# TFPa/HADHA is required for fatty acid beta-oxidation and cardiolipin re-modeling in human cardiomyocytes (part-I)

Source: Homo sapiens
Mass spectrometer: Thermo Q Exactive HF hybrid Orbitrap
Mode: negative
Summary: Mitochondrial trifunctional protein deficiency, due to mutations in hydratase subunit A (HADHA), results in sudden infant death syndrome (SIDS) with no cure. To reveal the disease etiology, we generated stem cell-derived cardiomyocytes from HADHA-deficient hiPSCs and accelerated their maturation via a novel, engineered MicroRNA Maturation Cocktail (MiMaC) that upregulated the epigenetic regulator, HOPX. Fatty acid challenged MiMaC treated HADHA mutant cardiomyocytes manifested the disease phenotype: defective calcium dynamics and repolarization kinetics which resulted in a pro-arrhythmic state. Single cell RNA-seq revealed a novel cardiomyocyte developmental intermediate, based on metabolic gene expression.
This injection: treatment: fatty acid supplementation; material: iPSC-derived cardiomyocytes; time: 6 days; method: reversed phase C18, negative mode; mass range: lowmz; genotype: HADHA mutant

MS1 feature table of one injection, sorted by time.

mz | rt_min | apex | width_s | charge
578.4177 | 10.69 | 1.4e5 | 10 | -
157.1224 | 10.70 | 4.2e5 | 6 | -
270.9749 | 10.70 | 3.5e5 | 10 | -
114.9351 | 10.70 | 2.2e5 | 7 | -
394.2881 | 10.70 | 2.1e5 | 11 | -
317.1605 | 10.70 | 1.8e5 | 7 | -
407.2836 | 10.70 | 1.7e5 | 5 | -
407.1921 | 10.70 | 1.7e5 | 6 | -
903.7664 | 10.70 | 1.5e5 | 2 | -
137.0345 | 10.70 | 1.2e5 | 5 | -
166.9829 | 10.70 | 1.2e5 | 3 | -
123.0552 | 10.70 | 1.2e5 | 3 | -
188.9710 | 10.71 | 8.1e5 | 147 | -
276.9917 | 10.71 | 7.7e5 | 7 | -
291.0075 | 10.71 | 4.7e5 | 7 | -
344.9791 | 10.71 | 3.9e5 | 10 | -
236.9712 | 10.71 | 3.7e5 | 166 | -
129.9746 | 10.71 | 3.5e5 | 43 | -
919.7543 | 10.71 | 3.2e5 | 5 | 1
337.2364 | 10.71 | 2.9e5 | 5 | -
893.7387 | 10.71 | 2.7e5 | 4 | -
323.2204 | 10.71 | 2.6e5 | 5 | -
256.9592 | 10.71 | 2.5e5 | 8 | -
894.7419 | 10.71 | 2.5e5 | 3 | 1
379.1975 | 10.71 | 2.4e5 | 6 | -
245.0681 | 10.71 | 2.2e5 | 16 | -
255.0726 | 10.71 | 2.1e5 | 6 | -
437.2394 | 10.71 | 2.0e5 | 4 | -
391.1977 | 10.71 | 2.0e5 | 4 | -
294.1795 | 10.71 | 1.9e5 | 6 | -
333.1554 | 10.71 | 1.9e5 | 10 | -
282.2521 | 10.71 | 1.8e5 | 27 | -
365.2674 | 10.71 | 1.8e5 | 7 | -
929.7831 | 10.71 | 1.7e5 | 3 | -
129.0546 | 10.71 | 1.7e5 | 5 | -
185.0814 | 10.71 | 1.6e5 | 4 | -
231.0522 | 10.71 | 1.6e5 | 5 | -
157.0109 | 10.71 | 1.6e5 | 3 | -
313.1918 | 10.71 | 1.6e5 | 3 | -
215.8972 | 10.71 | 1.6e5 | 7 | -
215.0919 | 10.71 | 1.5e5 | 8 | -
186.0389 | 10.71 | 1.4e5 | 5 | -
419.2290 | 10.71 | 1.4e5 | 3 | -
455.2509 | 10.71 | 1.4e5 | 3 | -
349.2362 | 10.71 | 1.3e5 | 2 | -
140.9795 | 10.71 | 1.3e5 | 3 | -
338.9622 | 10.71 | 1.3e5 | 12 | -
391.4350 | 10.71 | 1.2e5 | 7 | -
143.1067 | 10.71 | 1.2e5 | 2 | -
212.0142 | 10.71 | 3.9e5 | 3 | -
172.9571 | 10.71 | 1.7e5 | 4 | -
256.0830 | 10.71 | 1.6e5 | 13 | -
143.0702 | 10.71 | 1.5e5 | 5 | -
363.2024 | 10.71 | 1.4e5 | 2 | -
352.2128 | 10.71 | 1.4e5 | 6 | -
449.2393 | 10.71 | 1.3e5 | 4 | -
133.0508 | 10.71 | 1.3e5 | 2 | -
212.0933 | 10.72 | 2.7e5 | 14 | -
185.0462 | 10.72 | 1.7e5 | 9 | -
240.1058 | 10.72 | 1.3e5 | 5 | -
375.2026 | 10.72 | 1.2e5 | 6 | -
164.0456 | 10.73 | 3.0e5 | 135 | -
351.2519 | 10.73 | 2.0e5 | 7 | -
705.5539 | 10.73 | 1.9e5 | 7 | -
211.2287 | 10.73 | 1.8e5 | 5 | -
273.1346 | 10.73 | 1.8e5 | 13 | -
248.9604 | 10.73 | 1.7e5 | 6 | -
203.0228 | 10.73 | 1.6e5 | 6 | -
395.1920 | 10.73 | 1.5e5 | 6 | -
159.9853 | 10.73 | 1.2e5 | 6 | -
130.0399 | 10.74 | 3.3e5 | 90 | -
212.0189 | 10.74 | 7.8e5 | 12 | -
465.3263 | 10.74 | 2.6e5 | 13 | -
212.0525 | 10.74 | 1.3e5 | 4 | -
305.1606 | 10.74 | 1.3e5 | 9 | -
212.0863 | 10.75 | 8.8e5 | 22 | -
119.0239 | 10.75 | 2.1e5 | 58 | -
140.9853 | 10.75 | 1.4e5 | 10 | -
391.3185 | 10.76 | 1.6e5 | 5 | -
166.9929 | 10.76 | 1.5e5 | 5 | -
157.0861 | 10.76 | 1.2e5 | 5 | -
141.0522 | 10.76 | 4.3e5 | 8 | -
102.9556 | 10.76 | 2.6e5 | 15 | -
820.6432 | 10.77 | 2.1e5 | 14 | -
215.8955 | 10.78 | 1.2e5 | 10 | -
157.9697 | 10.80 | 2.1e5 | 8 | -
279.2329 | 10.80 | 2.0e5 | 14 | -
118.9683 | 10.80 | 1.8e5 | 18 | -
212.0162 | 10.81 | 7.5e5 | 4 | -
185.9106 | 10.81 | 1.4e5 | 4 | -
116.9197 | 10.81 | 2.2e5 | 6 | -
269.2125 | 10.81 | 1.9e5 | 5 | -
831.6593 | 10.81 | 1.5e5 | 7 | -
239.0594 | 10.82 | 3.2e5 | 4 | -
165.0400 | 10.82 | 1.8e5 | 4 | -
313.0785 | 10.82 | 1.7e5 | 3 | -
120.0555 | 10.83 | 3.5e5 | 34 | -
144.0267 | 10.83 | 2.1e5 | 20 | -
215.8994 | 10.83 | 1.4e5 | 10 | -
211.2288 | 10.84 | 2.1e5 | 2 | -
212.9253 | 10.84 | 2.1e5 | 3 | -
114.9350 | 10.84 | 2.0e5 | 3 | -
203.0228 | 10.84 | 1.6e5 | 10 | -
128.0342 | 10.84 | 1.5e5 | 5 | -
116.0242 | 10.85 | 2.0e5 | 13 | -
212.0557 | 10.86 | 2.4e5 | 30 | -
256.9593 | 10.86 | 1.6e5 | 2 | -
212.1013 | 10.86 | 1.4e5 | 3 | -
253.2171 | 10.86 | 1.3e5 | 5 | -
132.0192 | 10.87 | 3.9e5 | 108 | -
212.0591 | 10.87 | 3.5e5 | 8 | -
114.9350 | 10.87 | 2.0e5 | 2 | -
971.7862 | 10.87 | 1.2e5 | 5 | -
212.0191 | 10.88 | 8.5e5 | 15 | -
143.0201 | 10.88 | 1.6e5 | 12 | -
198.0588 | 10.89 | 1.8e5 | 14 | -
208.3504 | 10.89 | 1.5e5 | 11 | -
114.9350 | 10.90 | 2.1e5 | 5 | -
214.0799 | 10.90 | 6.3e5 | 178 | -
508.3776 | 10.90 | 1.2e5 | 2 | -
877.6646 | 10.91 | 1.6e5 | 4 | -
212.0967 | 10.92 | 1.4e5 | 4 | -
140.9849 | 10.94 | 1.6e5 | 4 | -
391.1452 | 10.94 | 1.5e5 | 5 | -
305.0231 | 10.94 | 1.3e5 | 8 | -
345.1375 | 10.94 | 1.3e5 | 4 | -
379.2695 | 10.95 | 5.1e5 | 11 | -
577.4149 | 10.95 | 3.7e5 | 29 | -
493.3600 | 10.95 | 2.5e5 | 11 | -
220.0198 | 10.95 | 2.1e5 | 16 | -
805.6258 | 10.95 | 1.6e5 | 5 | -
158.9380 | 10.95 | 1.5e5 | 5 | -
349.2416 | 10.95 | 1.4e5 | 3 | -
326.1877 | 10.95 | 1.4e5 | 2 | -
215.0918 | 10.95 | 1.3e5 | 3 | -
605.4474 | 10.95 | 1.3e5 | 4 | -
212.0159 | 10.95 | 6.9e5 | 6 | -
379.2798 | 10.95 | 3.6e5 | 89 | -
107.0239 | 10.95 | 1.9e5 | 7 | -
156.0558 | 10.96 | 1.3e5 | 6 | -
284.9906 | 10.97 | 3.2e5 | 159 | -
129.9746 | 10.97 | 2.7e5 | 15 | -
157.0509 | 10.97 | 1.8e5 | 7 | -
273.1346 | 10.97 | 1.5e5 | 3 | -
185.9105 | 10.97 | 1.2e5 | 4 | -
139.0059 | 10.98 | 7.1e5 | 49 | -
141.0521 | 10.98 | 4.1e5 | 5 | -
160.9729 | 10.98 | 3.1e5 | 10 | -
370.2442 | 10.98 | 2.0e5 | 8 | -
239.0594 | 10.98 | 1.6e5 | 4 | -
158.9382 | 10.98 | 1.9e5 | 2 | -
165.0400 | 10.99 | 1.4e5 | 2 | -
212.1293 | 11.00 | 7.9e5 | 12 | -
116.9273 | 11.01 | 7.4e5 | 22 | -
933.7278 | 11.01 | 3.1e5 | 9 | 1
114.9350 | 11.01 | 2.1e5 | 6 | -
216.9336 | 11.01 | 1.8e5 | 2 | -
481.3309 | 11.01 | 1.4e5 | 3 | -
919.7113 | 11.01 | 1.2e5 | 4 | -
192.9579 | 11.02 | 1.4e5 | 2 | -
451.3104 | 11.03 | 1.3e5 | 3 | -
134.0461 | 11.04 | 2.5e5 | 26 | -
212.0858 | 11.04 | 8.0e5 | 10 | -
120.0555 | 11.04 | 3.4e5 | 27 | -
215.8963 | 11.04 | 1.4e5 | 20 | -
208.3533 | 11.05 | 1.5e5 | 13 | -
125.0420 | 11.06 | 1.3e5 | 3 | -
256.9594 | 11.06 | 1.2e5 | 5 | -
212.0651 | 11.06 | 9.0e5 | 57 | -
269.2124 | 11.06 | 1.6e5 | 14 | -
337.2363 | 11.06 | 1.5e5 | 7 | -
672.4167 | 11.06 | 1.3e5 | 4 | -
935.7303 | 11.06 | 1.3e5 | 3 | -
212.1314 | 11.07 | 8.3e5 | 6 | 1
394.2882 | 11.07 | 2.1e5 | 15 | -
263.0126 | 11.07 | 1.2e5 | 6 | -
141.0522 | 11.08 | 4.1e5 | 8 | -
239.0954 | 11.08 | 2.1e5 | 6 | -
114.9351 | 11.08 | 1.9e5 | 4 | -
311.2958 | 11.08 | 1.7e5 | 5 | -
365.2675 | 11.08 | 1.7e5 | 12 | -
389.2913 | 11.08 | 1.6e5 | 5 | -
144.0556 | 11.09 | 2.4e5 | 36 | -
258.2519 | 11.09 | 2.2e5 | 8 | -
253.2170 | 11.09 | 1.8e5 | 2 | -
248.9604 | 11.09 | 1.6e5 | 4 | -
197.0480 | 11.09 | 1.5e5 | 5 | -
157.9698 | 11.09 | 1.5e5 | 6 | -
267.2331 | 11.09 | 1.4e5 | 3 | -
379.1979 | 11.09 | 1.3e5 | 4 | -
352.2131 | 11.09 | 1.3e5 | 2 | -
407.2835 | 11.09 | 1.2e5 | 3 | -
921.7700 | 11.09 | 1.8e5 | 3 | 1
135.0348 | 11.09 | 1.8e5 | 68 | -
212.0150 | 11.10 | 6.1e5 | 6 | -
144.0268 | 11.10 | 2.3e5 | 8 | -
212.0211 | 11.11 | 6.4e5 | 5 | -
121.9429 | 11.12 | 2.6e5 | 5 | -
199.1699 | 11.12 | 1.9e5 | 6 | -
352.9782 | 11.12 | 1.7e5 | 2 | -
